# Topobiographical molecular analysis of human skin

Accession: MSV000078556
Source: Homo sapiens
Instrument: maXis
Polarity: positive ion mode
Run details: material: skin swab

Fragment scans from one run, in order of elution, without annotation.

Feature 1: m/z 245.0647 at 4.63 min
99.0763 93
109.0997 82
118.9328 85
152.0618 78
167.0376 82
169.0788 100
186.0939 82
193.1212 93
194.1254 78
194.9906 78
200.1070 82
210.1460 89
212.0993 85
219.0877 82
234.0943 85
242.1536 96
243.0485 85
243.0919 85

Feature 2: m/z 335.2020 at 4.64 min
105.0328 43
106.0361 68
109.0644 42
134.0875 35
149.0568 52
150.0618 100
157.0146 32
183.1360 29
189.0510 32
196.0554 42
234.9803 32
248.0237 31
252.1108 29
257.0683 35
317.2048 71
333.1701 25

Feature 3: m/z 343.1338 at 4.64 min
105.0322 45
107.0864 4
115.0770 6
135.0816 5
141.0925 6
163.0729 100
163.1451 6
164.0762 15
196.1417 5
220.1189 5
240.2297 63
241.2352 8
242.2371 5
245.1296 5
247.0821 5
255.1028 5
278.1766 5
310.1393 5

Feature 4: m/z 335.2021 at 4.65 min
105.0334 34
106.0377 30
112.0874 20
122.9073 20
137.0598 21
146.9714 20
149.0576 100
150.0596 79
151.1048 19
164.1492 19
179.9871 19
193.1227 24
261.2361 21
287.1378 20
314.0567 21
317.2071 20
333.1644 36
333.2127 38

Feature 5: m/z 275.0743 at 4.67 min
105.0315 96
109.0644 88
123.0816 88
143.1071 81
145.1047 100
149.1269 77
190.1297 92
193.1351 85
200.0594 88
204.0952 92
214.0759 96
232.1032 85
237.0636 88
237.1187 92
238.1792 81
249.0425 85
254.1259 92
267.1629 92

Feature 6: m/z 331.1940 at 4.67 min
105.0323 29
120.9239 8
127.1018 7
149.0575 100
150.0604 28
155.1033 7
171.1001 34
175.0456 7
178.9849 9
189.1084 28
190.1140 8
209.1219 7
233.0492 17
251.0525 9
279.1896 12
281.2325 8
295.2279 8
321.6587 9

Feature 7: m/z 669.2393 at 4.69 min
141.0879 57
145.0760 59
154.0789 73
167.0069 61
167.1019 59
170.1017 70
207.1446 57
229.0692 59
251.1208 77
261.1071 86
327.1519 57
367.1608 59
369.1865 73
391.0461 100
474.5304 64
476.6940 64
516.1551 59
577.1307 64

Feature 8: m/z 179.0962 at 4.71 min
97.9555 30
98.0638 24
101.9465 26
105.0315 83
106.0725 28
106.9939 30
107.0700 26
123.0416 67
124.0451 26
125.0502 24
127.0457 29
143.9924 28
147.0331 30
148.0291 30
161.0953 100
162.0975 27
163.1388 29
177.0905 73

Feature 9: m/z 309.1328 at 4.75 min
105.0674 36
107.0474 34
133.0619 51
137.0583 52
161.0587 100
162.0644 45
185.0953 54
191.1031 44
215.1061 38
229.0801 53
235.0737 40
249.1250 36
255.0962 51
267.0984 78
277.1208 79
291.1932 37
293.1658 36
307.1574 34

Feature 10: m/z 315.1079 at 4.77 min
105.0323 38
149.0578 100
150.0596 15
159.1118 9
176.1019 7
178.0517 7
228.1191 7
241.1848 7
254.1732 7
260.2089 7
277.2125 7
279.2288 8
281.1256 7
295.2188 7
296.1430 7
296.2977 7
307.9165 7
313.1659 23

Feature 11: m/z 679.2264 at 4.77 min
119.0847 7
123.0793 6
125.0591 6
224.1166 7
229.1412 6
232.1243 7
267.0425 6
337.1028 61
338.1031 12
365.1327 100
366.1377 29
374.1882 6
501.7528 6
502.2339 7
507.7964 8
526.2662 7
620.1311 6
635.3085 7

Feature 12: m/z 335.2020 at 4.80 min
106.0356 29
120.9075 31
130.0640 32
133.1040 32
138.1326 29
149.0563 91
150.0602 97
177.1694 33
223.0815 29
234.1004 32
280.2330 32
313.1753 33
314.0943 29
317.2168 44
321.1560 31
324.1466 31
333.1592 64
333.1986 100

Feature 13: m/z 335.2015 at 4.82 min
105.0316 36
109.0997 20
115.0749 16
145.9080 19
149.0552 100
150.0613 36
165.1262 20
181.0916 20
182.0721 23
207.8673 20
208.1138 17
213.1424 20
215.1826 16
220.0954 19
246.1268 18
277.2159 18
319.1760 22
333.2021 38

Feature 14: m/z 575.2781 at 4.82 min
125.0924 16
213.1061 17
227.1258 12
261.1098 62
262.1096 18
276.1345 12
276.2137 12
337.1035 100
338.1065 37
365.1367 20
369.1872 12
383.2047 13
384.2027 12
387.1942 21
388.2003 12
401.2144 38
539.2783 43
557.2961 36

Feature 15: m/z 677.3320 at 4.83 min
150.0898 7
155.1047 7
163.0744 7
171.0805 6
172.0936 6
239.1097 7
243.1664 7
293.2047 6
335.2175 27
337.1029 58
338.1082 21
364.7379 6
365.1323 100
366.1345 18
367.1419 7
486.9184 7
534.6470 7
637.7162 7

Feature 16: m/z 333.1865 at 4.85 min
98.1011 5
105.0311 36
149.0583 100
150.0656 15
151.0929 8
153.0097 6
161.1370 7
167.0633 6
167.0839 6
178.9861 7
196.9928 7
201.0053 5
215.0660 5
219.8683 5
261.1109 6
295.1914 6
313.1332 5
314.2072 5

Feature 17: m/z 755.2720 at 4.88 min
108.0494 63
119.0825 100
129.0705 79
193.0798 66
207.0969 63
211.1305 63
227.1143 66
247.1666 63
355.2435 84
365.1282 63
401.9802 74
487.2783 71
515.2136 63
556.0029 76
613.2755 84
615.2838 100
620.0471 76
707.3074 68

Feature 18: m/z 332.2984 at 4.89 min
98.9838 13
105.0312 43
105.0675 7
111.0814 7
117.0024 6
149.0577 100
150.0592 10
167.1430 6
189.0347 6
194.1199 7
209.1547 6
211.1450 6
213.1634 7
233.2161 6
279.2326 10
280.2149 6
297.2342 7
308.1922 7

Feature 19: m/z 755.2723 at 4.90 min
121.0624 58
132.1127 100
143.0851 53
145.1023 53
160.1140 53
167.0865 93
168.0877 60
214.1340 53
271.1684 80
365.1313 67
383.1991 58
385.1553 56
528.6694 56
637.2145 60
716.7933 58
752.3658 93
752.4654 58
753.3789 91

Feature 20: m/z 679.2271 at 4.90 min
121.0607 5
191.1151 4
203.0654 5
265.9521 5
323.0937 5
336.2273 5
337.1017 44
337.2251 5
338.1032 17
365.1320 100
366.1344 15
367.1401 5
386.8779 5
484.2768 5
489.6512 5
572.2039 5
625.3707 6
645.3942 6

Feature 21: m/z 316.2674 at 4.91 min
105.0314 38
111.0773 8
121.0979 6
125.9813 8
148.8696 7
149.0579 100
150.0623 11
151.0651 8
177.0905 17
201.1435 7
229.0797 7
232.0790 7
234.0823 9
279.2322 8
281.1658 7
283.1763 7
289.1527 8
314.2107 10

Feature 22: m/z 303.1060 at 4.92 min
153.0909 51
155.0718 70
169.0200 57
193.1241 51
200.0819 54
200.1015 59
221.0226 54
227.9991 81
243.1014 57
249.1837 68
251.1648 68
251.1995 100
260.0903 51
265.2181 43
267.1629 51
281.0924 54
287.0840 54
301.1488 65

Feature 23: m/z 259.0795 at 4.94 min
105.0695 75
119.0868 62
121.0978 62
125.0924 62
135.1163 62
141.0925 84
149.0880 66
151.1439 62
153.0170 66
158.1152 78
163.0734 59
163.1482 87
166.0959 59
202.1145 72
214.9173 69
219.2025 100
240.1314 62
257.2412 94

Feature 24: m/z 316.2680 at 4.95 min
105.0317 31
121.0978 7
149.0582 100
150.0618 6
151.0583 6
151.1463 6
177.0888 9
183.1333 5
245.2262 5
253.2486 5
280.2592 16
281.2678 5

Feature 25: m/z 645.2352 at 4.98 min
125.0858 8
227.1244 12
237.0745 9
266.1403 8
289.1324 8
296.1194 10
303.1157 43
305.1221 9
333.2029 8
339.1373 8
355.0412 8
365.1338 100
366.1370 24
367.1340 15
497.2740 9
600.0812 8
609.3199 10
612.4171 12

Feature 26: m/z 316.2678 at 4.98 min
105.0325 24
105.0654 8
106.0357 12
107.0515 7
148.8551 7
149.0582 100
149.0977 7
150.0593 18
152.0129 7
164.0754 9
173.0077 7
177.0877 12
182.9881 7
197.1480 7
219.2085 9
235.1695 7
274.1756 7
285.1302 7

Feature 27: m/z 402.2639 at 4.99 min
102.0520 61
105.0369 36
149.0176 34
163.0709 36
181.0551 37
211.1305 33
218.1089 34
230.1426 61
233.1159 31
261.1353 34
286.1964 100
286.2558 39
287.1991 81
289.1086 34
310.1219 33
383.0783 52
384.3012 34
399.2885 39

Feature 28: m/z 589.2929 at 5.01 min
125.0954 13
213.1116 16
227.1257 39
245.1350 11
383.2033 32
384.2066 10
397.2179 30
398.2191 12
401.2137 100
402.2156 14
403.2178 10
415.2292 64
416.2372 16
535.2956 15
553.2977 62
554.2997 14
571.3083 51
572.3148 21

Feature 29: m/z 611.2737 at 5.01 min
125.0948 100
134.0991 58
192.1389 49
227.1593 53
247.1024 49
293.0978 53
313.2071 49
327.1302 62
331.1800 49
333.2011 80
349.1209 58
400.2124 60
415.2422 51
476.1730 53
480.2468 64
558.6877 58
608.3255 69
609.3116 71

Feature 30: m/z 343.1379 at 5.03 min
105.0320 49
106.0344 7
107.0389 5
116.0517 5
137.0925 5
147.0703 5
149.0638 5
163.0733 100
164.0765 21
165.0879 5
183.0984 5
202.8785 5
215.0894 7
249.1178 6
267.1336 5
283.0190 5
289.1865 5
291.1575 6

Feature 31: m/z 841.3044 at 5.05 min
91.0522 75
117.0703 72
123.0749 72
128.0606 94
129.0647 72
167.0891 72
197.0952 72
209.1285 72
221.1379 75
279.1729 81
280.1666 75
308.1749 84
319.1462 75
499.2311 91
602.2114 78
679.7736 78
700.3137 100
823.0807 84

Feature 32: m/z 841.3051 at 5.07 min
105.0695 89
118.0672 54
129.0689 100
148.0847 44
171.0858 44
213.1315 76
237.0697 44
238.1699 54
248.9598 48
279.1742 56
326.2354 44
421.1918 68
522.2843 61
529.2729 48
545.4957 65
571.7426 44
629.7734 48
837.3779 54

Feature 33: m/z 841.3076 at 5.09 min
95.0765 66
109.0748 63
135.0811 59
155.0676 61
181.0942 83
200.1549 59
211.1116 100
212.1225 68
225.1252 59
229.1081 59
241.1492 66
377.2056 61
422.1966 88
534.3022 63
541.2366 73
590.0417 61
601.2643 90
839.4185 66

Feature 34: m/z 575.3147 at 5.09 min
107.0854 19
125.0943 26
227.1267 74
245.1337 55
261.1100 31
293.2086 17
337.1019 77
338.1117 18
365.1330 20
369.2226 75
387.2354 100
388.2376 38
415.2313 67
416.2316 43
539.3184 51
540.3231 32
557.3283 95
558.3299 32

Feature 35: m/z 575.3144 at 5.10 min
125.0938 13
171.1003 12
227.1249 55
228.1286 12
245.1369 26
261.1078 14
337.1030 44
365.1360 12
369.2249 52
387.2351 100
388.2383 32
397.2164 19
415.2296 62
416.2338 18
539.3195 41
540.3197 23
557.3292 82
558.3325 25

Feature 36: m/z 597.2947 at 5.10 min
107.0453 18
181.0621 21
191.1343 21
193.1212 19
227.1233 22
239.1301 21
243.0454 20
356.0833 19
365.1305 31
367.1948 21
408.2346 22
409.2099 29
541.3275 27
559.3296 21
560.3554 19
579.3711 27
594.3222 21
595.3441 100

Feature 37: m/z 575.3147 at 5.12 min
227.1220 16
233.0753 16
245.1426 16
261.1079 62
335.1886 14
337.1036 100
338.1069 21
365.1327 28
369.2171 16
387.2346 24
399.2415 15
415.2267 24
537.3493 13
539.3262 18
540.3489 13
557.3288 28
558.3334 14
575.3195 18

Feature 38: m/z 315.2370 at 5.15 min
105.0332 35
105.0695 8
106.0827 8
107.0514 9
107.0864 9
108.0866 9
111.1170 8
149.0576 100
150.0619 16
155.1047 7
177.0887 13
249.2181 8
268.2622 9
279.2255 13
282.2795 12
300.2857 14
303.0309 8
313.3157 8

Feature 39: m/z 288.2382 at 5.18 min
106.0845 100
107.0883 12
183.1729 7
227.1979 56
228.2025 8
270.2406 16

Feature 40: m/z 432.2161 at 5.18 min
105.0709 9
107.0832 16
117.0681 8
119.0835 100
120.0848 15
135.0786 27
135.1071 9
137.0874 7
239.1252 7
281.1383 22
320.6594 7
321.1490 8
321.6516 7
340.1119 7
351.1857 7
415.2096 38
416.2101 18
429.2670 7

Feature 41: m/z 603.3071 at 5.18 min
97.0991 10
107.0850 8
125.0943 13
135.0802 6
153.0889 8
189.1080 7
227.1245 51
228.1267 7
365.1315 17
397.2202 43
398.2245 16
415.2310 100
416.2345 21
549.3039 17
567.3129 38
568.3170 12
585.3263 43
586.3252 12

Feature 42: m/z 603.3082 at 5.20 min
107.0840 15
125.0932 17
153.0874 11
227.1267 65
228.1311 9
245.1391 8
261.1096 12
365.1343 32
366.1378 9
397.2184 37
398.2180 12
415.2304 100
416.2344 35
567.3113 32
568.3171 15
569.3296 9
585.3223 43
586.3298 16

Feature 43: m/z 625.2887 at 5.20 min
172.1041 5
227.1261 9
249.1021 6
270.2362 5
310.2318 6
335.2156 7
336.2257 8
337.1019 100
337.2292 7
338.1067 27
339.1081 9
351.2491 5
365.1344 7
469.2096 5
565.2769 5
587.3257 7
593.8684 5
623.2433 5

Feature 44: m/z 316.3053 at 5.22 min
105.0323 43
111.1108 6
135.1186 7
149.0582 100
150.0642 21
151.0657 6
155.1369 6
177.0872 12
180.9525 5
181.0890 7
217.1851 5
229.1082 5
245.2263 5
263.2324 8
264.2397 5
267.1109 6
279.2282 6
314.1614 6

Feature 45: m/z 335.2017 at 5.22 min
105.0315 30
106.0370 25
116.9293 29
149.0569 57
150.0609 100
151.1488 25
154.0962 27
182.9236 27
196.0833 30
199.0595 25
203.0994 25
224.1638 25
232.1002 30
238.1484 28
242.1011 31
258.1892 29
260.0967 34
332.7602 27

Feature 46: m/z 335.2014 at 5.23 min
105.0266 42
107.0309 38
107.0864 78
109.0997 42
128.0741 40
149.0583 100
150.0601 71
191.1426 49
227.7620 47
271.2436 42
275.1962 47
280.1165 42
282.0832 51
293.1727 40
315.1523 45
323.0436 56
333.0794 38
333.1944 58

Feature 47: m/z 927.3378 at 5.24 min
169.1000 13
173.0940 12
229.1443 11
255.1505 11
305.1875 24
321.9273 13
365.2032 13
447.2070 14
453.9467 16
507.2307 14
544.9431 13
567.2589 15
677.9745 12
678.9913 16
679.8149 12
923.0085 100
924.0130 63
925.0228 21

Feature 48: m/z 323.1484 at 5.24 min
103.0536 6
105.0348 7
105.0724 8
118.0693 7
119.0413 6
133.0653 7
139.0736 6
157.0659 7
176.0841 6
178.0878 7
189.0866 10
194.0756 7
209.0930 7
245.0884 6
259.1611 10
267.2798 7
321.1072 100
321.2010 44

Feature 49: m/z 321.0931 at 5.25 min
105.0266 84
142.1194 100
151.0779 76
152.9999 92
159.0742 76
173.1307 76
176.0835 76
177.0954 88
187.1451 92
197.1455 96
207.1628 80
215.0252 76
224.1162 76
259.1682 84
262.0394 80
290.1508 96
297.0903 80
307.1008 80

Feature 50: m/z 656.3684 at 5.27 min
103.0526 17
105.0692 52
121.0639 35
133.0851 33
163.0710 16
177.1116 84
221.1391 15
251.1430 17
265.1707 24
269.1491 33
337.1017 13
338.1085 12
365.1307 15
445.2371 12
623.3276 13
639.3729 100
640.3727 38
641.3762 26

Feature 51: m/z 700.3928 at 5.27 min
105.0685 31
117.0713 14
133.0828 31
147.0763 16
149.0565 14
195.0241 14
221.1370 23
261.1143 15
269.1498 38
309.1903 14
313.1771 15
403.2411 22
463.2469 15
579.3392 18
683.3995 100
684.3959 38
685.4022 19
698.0114 15

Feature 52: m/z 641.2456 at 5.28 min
105.0696 59
107.0856 41
133.0858 71
143.0845 86
157.1014 61
199.1457 100
255.0459 43
269.1516 50
276.1512 43
287.0538 45
301.8521 43
331.2498 45
421.2641 43
437.7489 45
491.2453 46
561.2615 43
597.2406 46
639.3582 62

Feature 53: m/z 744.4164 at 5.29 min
105.0673 50
121.0635 55
121.0978 17
131.0843 24
133.0850 46
147.0811 24
177.1093 26
178.1090 17
192.0921 18
229.1443 25
265.1551 25
269.1546 20
314.1754 21
556.5563 19
623.3508 19
727.4236 100
728.4277 57
740.4594 24

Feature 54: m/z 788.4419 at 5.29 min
97.0994 13
103.0521 13
105.0677 32
121.0626 32
133.0849 22
147.0760 15
151.1146 14
157.0845 14
193.1261 16
194.1255 15
221.1390 20
227.1288 20
313.1829 18
314.1769 22
381.1158 14
445.2534 15
771.4544 100
772.4501 32

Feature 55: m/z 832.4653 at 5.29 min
83.9300 20
105.0686 46
107.0844 25
119.0478 24
121.0630 100
139.0783 25
172.0858 20
179.0702 21
229.0420 25
359.2116 20
363.1866 20
397.2468 30
501.2766 21
611.3273 23
729.4318 27
772.7946 22
815.4814 59
816.4794 65

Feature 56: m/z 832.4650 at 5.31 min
121.0626 98
147.0896 65
184.1059 60
193.1267 67
201.1265 67
235.1084 56
242.0763 58
265.1629 88
301.0834 56
405.2474 77
510.7936 60
535.1758 58
553.6753 63
605.0296 63
691.4262 65
785.3301 67
815.4718 98
816.4788 100

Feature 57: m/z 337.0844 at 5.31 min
105.0695 22
143.1022 17
150.9777 17
152.0692 17
181.1264 16
209.1477 16
214.0612 17
215.0689 18
241.0689 26
250.1103 23
274.9068 18
295.0547 22
295.1948 16
297.0559 17
298.1741 16
319.1852 18
335.2174 100

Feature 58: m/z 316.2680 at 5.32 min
88.0754 7
99.0842 5
105.0002 5
105.0332 35
106.0833 20
121.9262 6
149.0577 100
150.0611 16
150.0825 6
177.0912 6
235.1084 6
255.2298 36
256.2340 6
258.1221 6
279.2274 12
281.2123 6
287.1142 5
314.1704 5

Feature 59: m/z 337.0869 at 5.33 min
125.0969 10
145.0999 11
171.1404 10
181.1024 11
221.1113 10
221.1497 10
227.0875 12
257.1536 12
262.1851 9
277.1696 11
282.0399 11
294.2427 12
299.2050 10
302.1492 10
311.1417 10
317.2064 9
335.2181 100
335.2966 10

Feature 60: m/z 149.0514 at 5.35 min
105.0320 100
106.0346 10
